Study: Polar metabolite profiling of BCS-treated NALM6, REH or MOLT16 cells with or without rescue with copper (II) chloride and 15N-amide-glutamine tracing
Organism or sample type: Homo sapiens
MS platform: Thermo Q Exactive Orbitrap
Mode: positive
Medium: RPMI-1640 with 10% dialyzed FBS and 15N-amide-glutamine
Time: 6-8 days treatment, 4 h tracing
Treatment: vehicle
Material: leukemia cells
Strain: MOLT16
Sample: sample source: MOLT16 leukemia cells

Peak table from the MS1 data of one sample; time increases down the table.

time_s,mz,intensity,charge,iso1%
159,295.056,2.7e5,-,-
159,216.196,1.7e5,-,-
159,155.107,1.4e5,-,-
159,220.108,1.4e5,-,-
160,148.087,2.1e5,-,-
160,136.039,1.7e5,-,-
160,242.174,1.7e5,-,-
160,309.125,1.5e5,-,-
160,181.097,1.4e5,-,-
160,721.503,1.3e5,-,-
161,168.123,4.9e5,-,-
161,388.056,3.3e5,-,-
161,179.082,2.0e5,-,-
161,281.139,1.8e5,-,-
161,89.060,1.7e5,-,-
161,238.118,1.7e5,-,-
161,706.570,1.5e5,-,-
163,95.060,4.7e5,-,-
163,373.062,4.7e5,-,-
163,228.048,1.8e5,-,-
163,237.196,1.7e5,-,-
163,237.087,1.7e5,-,-
163,199.072,1.5e5,-,-
163,180.175,1.3e5,-,-
164,431.035,7.4e5,-,-
164,347.079,6.1e5,-,-
164,337.102,5.2e5,-,-
164,298.096,3.9e5,-,-
164,190.108,1.5e5,-,-
164,450.096,1.4e5,-,-
166,283.091,6.6e5,-,-
166,225.087,6.1e5,-,-
166,425.074,2.8e5,-,-
167,110.024,2.7e5,-,-
167,312.114,1.7e5,-,-
167,240.152,1.4e5,-,-
167,314.180,1.3e5,-,-
169,524.097,5.1e5,-,-
169,206.066,4.8e5,-,-
169,299.086,4.5e5,-,-
169,307.091,2.1e5,-,-
169,568.991,1.3e5,-,-
169,96.044,1.3e5,-,-
169,345.068,1.1e5,-,-
170,421.134,3.5e5,-,-
170,478.091,2.4e5,-,-
170,506.086,2.4e5,-,-
170,264.107,2.3e5,-,-
170,343.076,1.5e5,-,-
172,265.070,2.0e5,-,-
172,281.076,1.7e5,-,-
172,151.050,1.4e5,-,-
173,220.072,7.7e5,-,-
173,190.061,2.5e5,-,-
173,321.068,1.1e5,-,-
175,278.074,6.4e5,-,-
175,128.051,5.3e5,-,-
175,297.133,1.6e5,-,-
175,182.093,1.5e5,-,-
176,229.070,8.1e5,-,-
176,118.050,3.3e5,-,-
176,150.128,2.9e5,-,-
176,296.122,2.8e5,-,-
176,232.108,2.2e5,-,-
176,313.142,1.6e5,-,-
178,363.024,8.5e5,-,-
178,323.032,7.7e5,-,-
178,196.061,7.3e5,-,-
178,233.092,3.6e5,-,-
178,358.069,3.4e5,-,-
178,211.071,3.4e5,-,-
178,289.054,2.8e5,-,-
178,213.059,2.1e5,-,-
178,378.998,2.1e5,-,-
178,152.082,1.8e5,-,-
178,87.399,1.8e5,-,-
178,590.101,1.7e5,-,-
178,556.108,1.7e5,-,-
178,85.398,1.5e5,-,-
178,117.102,1.4e5,-,-
178,223.071,1.3e5,-,-
179,278.112,9.1e5,1,20
179,396.084,5.8e5,-,-
179,269.076,4.8e5,-,-
179,167.075,3.6e5,-,-
179,268.128,3.3e5,-,-
179,355.062,3.2e5,-,-
179,228.070,2.8e5,-,-
179,162.103,2.6e5,-,-
179,81.045,2.2e5,-,-
179,475.074,2.1e5,-,-
179,206.093,2.0e5,-,-
179,285.071,1.7e5,-,-
179,280.128,1.6e5,-,-
179,298.110,1.6e5,-,-
179,212.103,1.6e5,-,-
180,576.088,6.0e5,1,27
180,227.103,2.4e5,-,-
180,391.073,1.8e5,-,-
180,196.126,1.7e5,-,-
